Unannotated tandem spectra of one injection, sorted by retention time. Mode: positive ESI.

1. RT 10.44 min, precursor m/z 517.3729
peak_mz, int
163.1169, 6.8
191.0264, 6.9
247.1164, 7.4
250.8943, 8.8
274.9551, 11.0
307.2060, 9.1
317.2171, 10.7
318.9066, 6.3
319.1198, 10.5
324.1846, 8.1
326.2159, 6.1
330.9200, 9.8
337.2713, 8.5
350.1847, 6.1
355.2605, 11.0
357.0971, 8.3
363.3408, 10.2
366.9383, 7.4
377.2417, 7.6
382.2173, 8.8
387.2726, 11.0
388.8839, 13.0
398.9839, 7.3
405.2173, 6.9
407.3273, 6.8
434.7411, 6.8
448.1969, 9.5
464.1188, 9.3
474.1537, 8.3
479.0110, 7.4
479.3290, 7.6
503.3071, 7.8
513.7773, 6.9
515.0231, 8.5
515.5607, 6.3
517.3693, 100.0

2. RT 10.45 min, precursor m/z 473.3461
peak_mz, int
171.0577, 3.9
172.1135, 3.9
191.9897, 4.7
194.9023, 3.9
198.9742, 5.0
200.9498, 4.4
201.1163, 5.2
211.1736, 3.9
217.9512, 4.9
223.9687, 5.8
253.1660, 4.1
270.9766, 3.8
271.2093, 4.3
278.9028, 4.2
288.9222, 4.3
288.9493, 4.6
296.0321, 4.6
304.0885, 4.8
306.0183, 9.5
310.0659, 4.0
311.3007, 3.9
331.9562, 4.6
333.2520, 4.9
339.1598, 4.5
343.2292, 3.9
395.1965, 6.5
410.7607, 4.4
424.9910, 4.1
426.3131, 4.3
428.3289, 4.5
434.2723, 4.7
435.2392, 5.6
470.7665, 4.3
471.2926, 4.7
471.3187, 4.5
473.3448, 100.0

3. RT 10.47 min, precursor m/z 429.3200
peak_mz, int
136.9162, 5.8
185.1339, 6.7
226.9475, 8.2
246.0944, 7.0
248.9028, 5.7
250.0942, 6.8
256.2118, 6.7
261.0381, 4.9
280.9272, 4.7
315.0020, 6.2
320.9034, 5.8
331.1843, 5.3
335.1948, 6.8
344.9569, 5.4
347.9128, 5.2
354.8554, 6.2
361.2081, 8.2
361.9119, 5.0
366.3095, 4.9
369.2062, 5.4
370.9443, 6.3
378.2667, 5.5
382.2718, 5.7
386.2001, 4.9
386.2588, 5.9
386.7009, 8.4
389.1926, 6.4
390.9627, 6.5
394.1250, 6.4
407.2154, 5.5
425.2090, 6.0
426.2144, 6.7
426.4034, 8.8
426.7734, 7.4
427.3203, 6.3
429.3179, 100.0

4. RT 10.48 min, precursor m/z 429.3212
peak_mz, int
95.0870, 6.5
105.0685, 5.4
123.0883, 4.6
124.0374, 5.9
125.0835, 4.1
135.1104, 6.0
136.0443, 4.1
173.1228, 4.1
178.9794, 4.4
180.9471, 4.9
184.0712, 4.9
189.1194, 6.6
192.0013, 6.0
202.1336, 5.1
206.1085, 4.6
207.0897, 6.5
220.1750, 4.1
264.9626, 4.8
285.9462, 5.0
295.1390, 5.3
301.1318, 4.9
311.0057, 5.0
311.3049, 9.1
313.2032, 4.6
317.9192, 4.2
321.0923, 4.1
337.2035, 5.4
348.6593, 6.0
359.1948, 4.4
407.2142, 6.6
408.2123, 4.8
411.3012, 5.4
426.8172, 6.1
427.1562, 5.7
427.3491, 6.5
429.3163, 100.0

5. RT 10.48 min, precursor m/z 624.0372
peak_mz, int
289.9425, 3.2
329.9584, 2.5
331.9518, 4.6
351.9585, 2.6
393.9671, 5.1
413.9755, 4.2
415.9738, 4.8
455.9861, 3.5
475.9895, 5.6
477.9882, 6.7
540.0046, 12.1
558.0190, 5.4
622.0286, 100.0
624.0311, 3.5

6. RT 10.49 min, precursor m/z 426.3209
peak_mz, int
121.0982, 55.0
163.1474, 52.0
168.0000, 46.0
194.9050, 62.0
198.9629, 54.0
200.1465, 49.0
213.2406, 51.0
254.9264, 42.0
257.2097, 61.0
275.2554, 46.0
280.9405, 52.0
281.1140, 51.0
286.9837, 56.0
305.1096, 48.0
311.2916, 100.0
317.1461, 52.0
330.9561, 59.0
339.2162, 59.0
341.2116, 53.0
344.2290, 50.0
346.8964, 61.0
347.2153, 60.0
359.6664, 59.0
371.2011, 51.0
383.1477, 57.0
384.7621, 61.0
385.1737, 57.0
386.2353, 47.0
408.2797, 49.0
408.3320, 58.0
409.0803, 44.0
409.3017, 46.0
411.3053, 58.0
423.9658, 54.0
424.3582, 45.0
426.3158, 75.0

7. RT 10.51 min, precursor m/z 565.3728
peak_mz, int
150.1230, 10.7
184.0766, 11.3
191.1777, 12.2
196.1099, 9.1
237.1360, 17.1
240.9638, 8.0
243.1280, 11.6
246.1162, 8.2
258.9554, 10.7
281.0005, 10.7
288.1548, 12.0
295.1185, 8.7
325.1491, 12.0
330.9959, 9.1
341.2594, 12.4
401.2209, 10.0
421.1593, 13.3
426.9953, 13.1
460.8317, 10.4
474.3615, 13.1
482.2220, 9.6
483.1008, 10.2
496.9913, 11.1
500.9923, 9.8
504.3611, 10.2
517.3154, 9.3
521.9245, 12.2
523.3030, 8.9
523.3349, 10.9
525.3127, 8.7
541.9916, 10.0
548.8611, 11.3
562.3430, 9.1
563.2778, 10.0
563.5045, 9.6
565.3698, 100.0

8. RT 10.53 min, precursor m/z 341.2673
peak_mz, int
107.0834, 12.9
135.0087, 8.0
163.0737, 8.0
163.9619, 7.6
175.1476, 10.3
197.0307, 8.7
205.1183, 11.7
214.1688, 7.6
229.1083, 11.5
254.2466, 12.5
264.2699, 10.7
267.0888, 6.0
281.1874, 13.7
282.9489, 13.9
283.1632, 10.5
285.1559, 7.8
294.1279, 8.9
297.2043, 9.7
299.1976, 8.6
301.1768, 11.7
311.1953, 6.4
323.2059, 5.4
324.2096, 6.8
339.1085, 9.3
339.1736, 11.9
339.2221, 10.5
341.2635, 100.0

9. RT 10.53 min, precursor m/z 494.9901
peak_mz, int
136.0164, 8.3
158.9600, 11.3
161.9599, 8.6
171.0058, 8.5
172.1213, 11.2
173.1568, 7.4
191.9930, 53.0
192.9941, 13.5
194.1168, 7.6
194.9828, 8.5
223.9621, 25.7
224.9662, 9.8
225.9652, 10.8
256.0939, 8.8
262.9753, 27.2
280.9906, 8.5
291.1727, 8.6
296.0869, 9.6
297.6951, 11.5
306.0160, 23.7
309.1974, 8.8
320.9926, 8.8
357.8270, 9.6
380.1230, 10.8
382.1161, 10.8
385.2855, 10.3
392.2505, 9.6
393.2800, 9.5
396.9233, 9.0
427.3121, 11.3
453.2926, 8.6
477.1180, 8.8
479.2853, 9.3
492.2658, 9.0
493.3265, 32.2
494.9828, 100.0

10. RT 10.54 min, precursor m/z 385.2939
peak_mz, int
118.0861, 11.0
128.0614, 9.8
135.0033, 7.3
188.1109, 8.3
189.1003, 8.2
199.0668, 8.9
199.1258, 8.3
202.1208, 7.5
203.1450, 7.6
204.0281, 9.1
216.1370, 8.3
216.1831, 8.1
217.1431, 20.9
218.1451, 8.9
221.1063, 9.4
223.0221, 8.2
243.1684, 9.8
247.1257, 9.5
269.2169, 7.9
279.8508, 7.3
301.9025, 8.2
302.9685, 9.7
316.2360, 10.0
327.2311, 30.2
328.2067, 7.6
329.2458, 8.2
332.1991, 7.8
343.2239, 10.8
354.3382, 7.6
359.9950, 9.2
361.0190, 8.8
366.3476, 7.5
369.2750, 8.2
374.2250, 7.5
383.2412, 7.6
385.2901, 100.0

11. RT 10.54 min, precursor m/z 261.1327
peak_mz, int
130.0260, 12.8
143.0830, 11.6
166.9158, 10.0
170.0233, 11.0
173.1752, 9.1
199.1118, 8.9
199.8764, 9.6
203.1422, 9.1
219.1427, 10.8
220.0452, 7.7
222.1818, 9.8
231.0221, 6.5
236.1166, 12.8
258.2834, 9.8
259.1797, 9.4
259.2085, 7.3
259.2758, 20.9
261.1302, 100.0

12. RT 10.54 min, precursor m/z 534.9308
peak_mz, int
139.0318, 20.0
170.9943, 16.9
191.9926, 44.9
192.0317, 17.5
192.9950, 19.1
217.9541, 18.5
223.9622, 36.3
224.9551, 17.2
225.9592, 29.5
260.9600, 15.4
262.9750, 40.6
265.2316, 23.1
284.2963, 17.2
306.0173, 44.0
307.0202, 19.1
308.0297, 20.9
312.9497, 15.4
313.1750, 17.2
323.7010, 15.1
325.2102, 20.9
327.2388, 15.7
328.2355, 18.5
353.2377, 16.9
355.9171, 15.1
378.9870, 17.8
399.9070, 29.8
400.9221, 16.3
401.9211, 31.4
415.8788, 14.8
425.8817, 15.1
464.2773, 17.5
472.1147, 20.9
475.5500, 15.1
514.9779, 15.7
532.4847, 15.7
534.9234, 100.0

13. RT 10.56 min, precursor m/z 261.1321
peak_mz, int
109.0052, 9.0
133.0595, 9.5
135.0041, 6.7
146.0622, 9.0
148.0847, 7.1
149.0453, 4.5
157.1012, 5.6
180.9445, 13.0
191.1007, 10.7
194.9273, 8.1
198.9546, 5.4
203.1407, 7.6
215.1748, 8.1
241.1926, 6.8
248.1217, 6.7
258.1523, 7.9
259.1093, 8.2
259.1734, 4.7
259.2791, 6.7
261.1321, 100.0

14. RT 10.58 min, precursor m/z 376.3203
peak_mz, int
131.0879, 10.9
180.9551, 6.3
195.9511, 9.5
245.8759, 9.3
251.1087, 10.6
266.2600, 10.2
269.0602, 7.7
270.9765, 7.7
271.1666, 7.5
292.0257, 10.8
293.2922, 6.3
296.0800, 4.1
304.9532, 4.3
306.9478, 8.3
307.1501, 10.2
309.1965, 7.2
310.2096, 5.0
314.9773, 10.8
324.2275, 10.9
328.0516, 5.2
329.8817, 5.0
337.1798, 9.9
343.7345, 9.2
373.2093, 7.0
374.1325, 8.3
376.3183, 100.0

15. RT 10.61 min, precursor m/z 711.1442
peak_mz, int
116.0528, 24.1
128.1424, 12.4
172.1137, 100.0
174.1192, 12.8
184.0712, 10.7
268.0262, 11.5
295.6828, 10.5
299.9932, 10.3
310.2059, 9.8
319.0059, 13.0
320.0039, 13.0
328.3183, 9.8
369.7378, 10.5
372.0873, 15.4
375.2110, 15.8
386.0330, 84.2
387.0337, 10.3
387.8718, 14.7
388.0305, 25.0
390.3040, 10.5
391.2760, 11.3
391.3035, 19.0
396.8042, 11.1
405.1931, 10.7
406.1832, 10.0
409.2493, 12.2
436.1404, 14.3
438.3626, 11.3
607.5801, 10.5
623.0861, 12.0
631.2648, 13.0
644.0081, 15.6
686.0054, 11.1
708.5306, 11.3
709.1268, 11.7
711.1473, 13.2

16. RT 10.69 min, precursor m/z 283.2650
peak_mz, int
96.0775, 13.2
121.1005, 16.5
131.0857, 12.0
147.1128, 10.8
155.0922, 13.4
157.1012, 15.6
161.1000, 11.3
175.1135, 11.7
198.8508, 10.8
200.0285, 8.2
216.1920, 8.9
223.1471, 13.4
227.0526, 15.6
256.2661, 8.2
267.2094, 10.1
281.1877, 13.4
283.2642, 100.0

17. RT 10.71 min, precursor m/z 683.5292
peak_mz, int
134.9995, 5.6
167.1474, 5.8
204.0936, 6.3
294.2100, 5.5
308.2269, 9.2
308.2744, 7.5
322.2696, 11.8
323.2728, 13.0
324.2242, 5.8
325.2284, 6.0
326.2344, 19.8
338.2351, 94.8
339.2391, 17.6
344.2465, 11.0
356.2459, 78.5
357.2472, 36.7
374.2548, 11.4
375.2567, 6.5
379.2430, 5.6
380.2513, 6.9
381.2310, 8.0
383.2525, 5.8
384.2428, 47.0
384.2864, 6.9
385.2415, 10.9
386.2434, 29.4
387.2487, 7.7
402.2452, 8.7
427.3042, 6.1
610.6014, 6.0
619.5002, 12.1
637.5179, 37.1
638.5242, 13.2
659.2606, 7.0
665.5374, 6.6
683.5221, 100.0

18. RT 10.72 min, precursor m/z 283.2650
peak_mz, int
149.1304, 4.8
159.1232, 2.6
173.1517, 3.6
180.1735, 6.3
197.1314, 4.5
211.0436, 3.5
243.1748, 2.3
245.2149, 4.2
266.1888, 6.0
267.2223, 3.9
268.2937, 4.6
269.1909, 4.3
281.0475, 2.3
281.2243, 3.0
283.2639, 100.0

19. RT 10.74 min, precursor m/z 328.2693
peak_mz, int
159.1104, 49.5
161.1377, 45.6
182.9684, 35.6
208.0243, 45.6
214.0282, 50.5
229.1985, 39.6
239.2367, 44.6
265.2120, 46.5
267.2675, 41.6
270.2823, 52.5
281.2406, 51.5
283.2567, 46.5
284.2524, 33.7
285.2834, 35.6
286.3092, 100.0
287.3140, 49.5
292.2500, 47.5
300.2819, 53.5
304.2791, 38.6
310.2549, 54.4
311.2899, 36.6
311.3460, 45.6
313.2206, 82.2
313.2945, 31.7
317.7558, 54.4
319.2511, 46.5
319.7591, 53.5
320.2760, 70.3
325.7341, 41.6
326.2095, 59.4
326.3702, 37.6

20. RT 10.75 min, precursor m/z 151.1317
peak_mz, int
103.0553, 2.7
107.0750, 2.3
119.0705, 3.1
120.0812, 15.8
121.0845, 2.0
122.0955, 3.7
132.0786, 3.4
134.0957, 45.0
135.1038, 100.0
136.1075, 12.4
148.1112, 2.7
151.1308, 33.3

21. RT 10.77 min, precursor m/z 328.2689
peak_mz, int
121.1046, 54.5
125.0032, 79.3
135.0015, 35.1
167.9921, 66.3
212.1925, 55.9
225.1757, 58.4
239.1719, 58.4
243.1370, 44.2
249.2574, 77.9
282.2723, 75.3
283.2030, 63.6
285.2765, 45.5
286.3088, 100.0
287.3197, 84.4
292.2975, 29.9
299.2006, 70.2
301.3041, 66.3
306.0485, 55.9
306.9334, 53.3
307.6870, 39.0
308.2283, 46.8
311.2335, 74.1
311.2826, 55.9
318.1566, 59.7
322.7452, 32.5
323.8724, 29.9
326.2046, 49.4
326.2298, 42.9
326.3745, 59.7

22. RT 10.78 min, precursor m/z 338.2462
peak_mz, int
109.1068, 11.8
135.9745, 13.8
142.0182, 10.9
157.0834, 12.0
162.1395, 10.2
200.8592, 11.4
224.0513, 15.8
236.1376, 14.9
238.2566, 14.7
247.1191, 9.4
255.2471, 11.6
256.2655, 9.6
275.1989, 12.7
277.0939, 12.5
282.2746, 11.4
287.2092, 16.5
295.0873, 16.5
295.1663, 10.2
297.0701, 9.6
297.1558, 13.1
308.2004, 11.6
310.9106, 9.6
311.1913, 11.4
313.2136, 13.4
319.2625, 100.0
319.3949, 10.7
319.7711, 33.0
320.2636, 14.5
320.7675, 15.6
321.1882, 9.8
321.2417, 16.3
324.2267, 9.4
326.2418, 26.0
327.0426, 9.4
328.2701, 23.8
328.7690, 11.6

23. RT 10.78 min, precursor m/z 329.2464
peak_mz, int
46.9673, 9.7
109.1048, 10.2
161.0947, 6.1
204.0847, 10.5
208.1161, 7.7
209.1221, 8.4
232.1363, 8.7
237.2216, 7.6
247.8863, 6.7
248.0712, 8.1
281.9519, 5.3
286.1210, 7.2
286.3070, 16.1
287.2971, 8.6
288.2660, 7.6
289.1452, 7.1
292.3078, 7.7
293.1659, 10.5
300.2860, 7.2
303.3216, 3.8
306.1635, 7.4
311.2933, 8.1
311.7921, 6.4
315.2384, 7.9
316.9509, 9.0
324.0839, 6.2
326.1382, 4.4
327.2270, 100.0
327.2611, 10.7
329.2433, 81.6

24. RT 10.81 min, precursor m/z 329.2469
peak_mz, int
97.0572, 7.2
109.1027, 5.1
134.9993, 6.6
142.9234, 6.0
161.1327, 4.3
176.8954, 4.6
197.8836, 3.8
208.0932, 4.3
215.1367, 5.5
241.8759, 5.1
260.0710, 4.4
262.1356, 6.4
274.9351, 3.5
285.2331, 9.0
286.2775, 4.9
286.3112, 15.1
287.2432, 7.2
287.2871, 3.8
289.2029, 3.0
293.2205, 6.0
300.2827, 6.8
307.2057, 5.8
311.3040, 5.8
313.2629, 8.1
316.0023, 3.4
326.3739, 6.4
326.7946, 2.8
327.1905, 3.6
327.2265, 63.0
327.2769, 6.2
329.2438, 100.0

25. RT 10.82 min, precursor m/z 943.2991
peak_mz, int
134.9993, 5.3
229.1322, 5.4
294.2540, 5.1
322.2718, 100.0
322.7419, 4.3
322.8384, 6.2
323.1317, 9.0
323.1926, 6.0
323.2760, 21.7
323.3054, 5.7
324.2749, 6.6
325.2120, 11.6
327.2322, 6.2
414.9700, 4.3
421.2163, 6.0
433.1571, 5.0
462.7860, 7.9
479.8909, 7.8
480.2048, 4.6
495.3243, 4.5
536.8884, 7.6
590.6286, 6.5
594.1937, 5.0
596.7870, 5.8
621.3336, 6.2
641.4107, 6.0
644.0132, 9.9
645.0160, 6.1
645.4391, 6.0
745.4486, 4.3
780.7744, 4.9
862.2097, 5.2
873.8251, 4.6
885.2694, 4.6
900.1169, 5.1
939.6447, 6.8

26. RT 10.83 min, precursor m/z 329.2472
peak_mz, int
95.0832, 7.5
97.1043, 7.5
105.0705, 8.1
107.0854, 7.4
133.0869, 6.6
140.9154, 4.3
144.0893, 10.3
151.1469, 5.7
177.1656, 8.0
187.0234, 7.5
218.1069, 7.8
226.2075, 6.3
227.1754, 8.9
235.0017, 7.1
241.9565, 6.0
243.2118, 6.0
243.8330, 6.3
244.2900, 9.1
248.8714, 9.7
256.9417, 7.5
271.2550, 6.1
272.2425, 7.5
286.3124, 8.6
287.0781, 6.0
287.1118, 7.1
287.3175, 12.7
289.1522, 7.1
291.1659, 6.1
302.9719, 5.1
310.3252, 6.5
311.1496, 6.5
326.7480, 11.4
327.2288, 70.9
327.3266, 8.9
327.3814, 4.8
329.2440, 100.0

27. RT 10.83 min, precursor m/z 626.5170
peak_mz, int
129.9465, 7.7
135.1196, 7.9
187.0315, 6.5
251.9671, 7.0
267.9403, 12.1
269.2201, 6.4
270.9667, 7.0
289.9379, 9.7
322.2701, 99.6
323.2719, 29.9
324.2749, 8.6
325.2076, 22.2
326.2119, 9.4
327.1834, 7.9
327.2264, 85.9
328.2299, 26.8
329.2442, 100.0
329.9648, 7.5
330.2478, 17.8
331.1878, 7.4
331.2639, 7.0
353.9636, 6.4
354.9490, 7.6
374.9721, 9.6
401.0216, 8.1
435.9742, 6.5
443.2975, 8.1
477.0006, 11.3
478.0012, 6.5
479.9870, 6.7
538.1945, 8.1
603.5056, 6.7
622.0303, 12.0
623.0337, 52.7
623.3624, 7.1
624.0291, 26.6

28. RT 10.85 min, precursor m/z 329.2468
peak_mz, int
103.8988, 4.2
105.0705, 9.4
147.1102, 8.6
173.1332, 5.8
184.9498, 9.0
188.7857, 3.6
196.9162, 4.8
207.8809, 7.5
211.1100, 8.2
218.0158, 4.6
219.8916, 4.4
263.1839, 5.9
269.1842, 4.4
270.2170, 7.8
271.2551, 11.8
285.1290, 7.3
286.2223, 5.6
286.3026, 7.3
289.1895, 6.3
289.2504, 6.4
299.8658, 5.4
308.8930, 5.0
311.2304, 4.3
311.2950, 11.7
327.2285, 51.8
327.3333, 7.5
327.3799, 5.8
327.7021, 8.9
329.2437, 100.0

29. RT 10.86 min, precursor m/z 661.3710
peak_mz, int
116.0532, 3.7
166.0889, 3.4
172.1162, 26.8
173.1201, 7.5
249.2137, 3.7
278.1422, 3.1
282.2764, 3.2
305.1965, 3.6
309.1764, 3.6
315.1468, 4.3
322.2710, 100.0
323.2729, 28.2
324.2848, 3.2
325.2130, 7.8
327.2257, 9.8
343.2270, 3.9
345.2378, 3.2
347.2281, 3.9
357.2663, 4.1
361.0829, 52.6
362.0800, 7.4
363.0807, 8.1
364.0818, 5.9
365.1353, 15.4
376.3175, 3.6
429.7840, 3.3
430.8120, 3.7
493.3245, 4.1
499.0654, 3.1
515.8109, 3.3
517.3969, 3.2
522.4567, 3.2
558.2822, 4.0
598.1105, 3.9
618.9006, 3.3
646.6231, 3.8

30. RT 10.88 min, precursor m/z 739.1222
peak_mz, int
116.0511, 32.0
118.0493, 4.3
134.9993, 6.0
139.1279, 5.5
162.9465, 4.1
172.1141, 100.0
173.1181, 15.8
175.1106, 6.5
184.0744, 7.9
249.9178, 4.9
306.9616, 5.6
322.2689, 9.9
328.2353, 4.6
345.1119, 4.2
374.2671, 4.9
393.0035, 6.2
396.9032, 4.3
401.0210, 27.2
402.0223, 16.2
403.0212, 35.5
404.0143, 4.8
405.0290, 7.7
409.2935, 5.1
410.9621, 4.2
417.2596, 4.3
419.0343, 13.1
421.0282, 5.0
431.9608, 4.5
441.2925, 5.1
511.3214, 5.0
681.4904, 4.2
692.9817, 4.8
721.1333, 4.2
735.5758, 4.5
736.3857, 5.6
739.1161, 40.6

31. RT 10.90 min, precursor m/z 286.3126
peak_mz, int
103.0707, 5.6
107.0833, 4.6
109.1069, 6.8
113.0627, 4.9
119.0818, 5.0
121.1047, 6.0
132.0900, 5.0
139.1067, 6.8
141.0712, 5.5
143.8838, 5.3
147.0788, 4.6
148.1257, 6.8
151.1150, 5.7
158.1104, 6.8
177.9743, 7.0
197.0948, 6.0
199.1566, 7.8
201.1708, 6.8
203.1845, 5.2
209.1654, 5.9
213.1708, 5.4
219.1691, 5.1
228.8942, 6.2
229.0870, 6.0
229.1713, 5.5
241.1954, 5.0
243.1682, 4.7
243.2117, 4.8
252.2545, 4.8
253.1530, 7.2
259.0481, 4.7
265.2217, 6.1
270.2370, 5.1
271.2393, 6.4
284.3266, 5.2
286.3104, 100.0

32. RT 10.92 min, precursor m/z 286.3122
peak_mz, int
98.1089, 7.0
107.0874, 6.3
109.0653, 6.2
111.1200, 6.2
119.0829, 6.9
121.0609, 6.3
122.0021, 6.8
123.1137, 8.2
133.1029, 5.6
137.0954, 6.7
158.9272, 6.4
159.1192, 8.2
163.0354, 7.1
167.9922, 6.6
170.1114, 5.5
171.0107, 6.3
171.1148, 5.9
173.0546, 6.7
175.1448, 10.6
187.1566, 5.6
191.1748, 5.5
197.1367, 5.4
201.1572, 8.2
203.1477, 10.7
215.1395, 10.8
225.9859, 6.4
226.1954, 6.0
233.0895, 6.0
233.1989, 6.7
237.9118, 6.4
245.1398, 7.0
246.1847, 5.6
250.2671, 5.8
284.2960, 6.4
284.3229, 5.9
286.3100, 100.0

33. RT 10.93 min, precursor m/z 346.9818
peak_mz, int
100.0841, 2.6
116.0490, 5.3
117.0675, 4.3
136.0210, 37.5
167.9896, 4.6
179.9926, 100.0
180.9969, 11.3
181.9952, 5.1
199.1453, 6.4
242.2319, 5.6
250.2514, 6.7
286.3116, 6.4
288.1073, 3.6
305.2449, 6.1
305.9129, 3.0
307.2545, 3.2
308.9837, 3.7
309.2253, 4.7
315.2173, 5.5
328.9387, 6.4
337.1722, 3.2
338.2292, 5.0
339.0789, 5.0
344.9788, 5.8
345.2155, 5.2
345.2444, 7.1
346.9776, 46.2

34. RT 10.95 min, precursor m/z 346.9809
peak_mz, int
109.0071, 7.9
116.0533, 11.2
117.8915, 7.7
119.1373, 5.3
136.0208, 37.2
137.0249, 10.1
138.0151, 5.9
144.8882, 10.1
147.8909, 10.3
164.9724, 12.3
167.9922, 7.0
179.9944, 100.0
180.0352, 7.9
180.9958, 35.5
184.0722, 19.2
184.8712, 10.1
196.1154, 4.2
198.0179, 5.5
205.2522, 5.3
250.2451, 6.4
262.0743, 12.5
271.2352, 8.4
277.2664, 6.0
282.1291, 11.2
286.3096, 12.5
287.1420, 7.0
301.9334, 7.9
307.8723, 8.8
307.9247, 5.7
309.2217, 10.6
336.7631, 12.5
345.1711, 11.9
345.2406, 10.1
345.2709, 6.8
346.9784, 63.6

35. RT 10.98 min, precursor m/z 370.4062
peak_mz, int
121.1069, 11.1
150.1283, 9.2
168.9609, 8.3
185.2124, 8.1
200.2056, 8.0
205.1154, 9.5
219.0218, 11.1
230.2422, 13.7
231.2489, 8.0
264.2568, 8.1
268.8936, 7.5
272.1078, 7.6
274.9319, 8.0
281.3141, 8.0
295.1560, 10.3
298.9324, 8.1
316.9936, 9.0
323.1532, 7.6
326.2696, 9.0
327.2261, 22.2
328.1740, 8.1
328.2332, 18.1
329.2461, 21.2
329.6611, 9.4
330.0334, 7.6
335.2055, 11.4
335.2966, 11.5
339.0020, 9.0
342.9452, 9.2
347.8755, 8.4
353.1964, 7.8
353.2599, 9.2
358.0076, 7.6
370.4035, 100.0

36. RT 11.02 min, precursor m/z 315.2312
peak_mz, int
106.0868, 7.9
140.1132, 7.2
140.9933, 4.8
142.9472, 6.9
145.0176, 12.5
159.1130, 11.7
196.9161, 7.2
214.0667, 8.0
241.9563, 7.2
250.2451, 11.8
257.1649, 7.7
257.1905, 8.4
262.0582, 9.0
267.9056, 7.4
274.0877, 7.1
275.2091, 7.6
279.1652, 5.4
281.0038, 6.7
288.9457, 7.1
289.9276, 8.7
293.7012, 4.6
297.2213, 5.7
297.2796, 6.2
298.0281, 6.2
298.2893, 8.4
299.1389, 7.2
300.2034, 7.6
309.1517, 10.3
311.0021, 5.3
313.0833, 7.6
313.2198, 13.5
315.2278, 100.0

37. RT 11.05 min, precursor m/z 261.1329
peak_mz, int
123.0795, 6.8
136.0884, 12.7
145.0848, 7.8
156.9514, 8.5
179.0034, 13.3
184.9417, 8.5
189.1687, 8.5
192.0316, 5.7
194.9328, 10.6
210.1308, 8.7
223.0042, 8.9
226.1267, 12.5
237.9089, 6.8
259.0899, 10.2
259.2794, 11.0
261.1302, 100.0

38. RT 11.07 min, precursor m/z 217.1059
peak_mz, int
107.0463, 10.5
114.0171, 12.4
146.0838, 9.1
193.0038, 9.3
195.1385, 9.1
208.9584, 5.6
217.1041, 100.0

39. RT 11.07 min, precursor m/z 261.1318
peak_mz, int
115.9613, 12.3
151.0320, 8.9
189.1606, 9.1
190.0046, 12.3
191.0952, 8.9
196.1267, 15.4
202.1167, 8.6
203.1379, 9.5
218.0364, 9.7
251.0551, 11.5
251.1056, 10.3
259.1702, 8.9
259.2847, 19.1
261.1304, 100.0

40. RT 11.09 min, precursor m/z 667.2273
peak_mz, int
156.1375, 12.8
345.1066, 100.0
346.1090, 19.4
347.1034, 8.4
348.1049, 2.0

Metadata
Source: Veillonella oral taxon 158
MS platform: maXis
Sample: material: biofilm extract
Dataset: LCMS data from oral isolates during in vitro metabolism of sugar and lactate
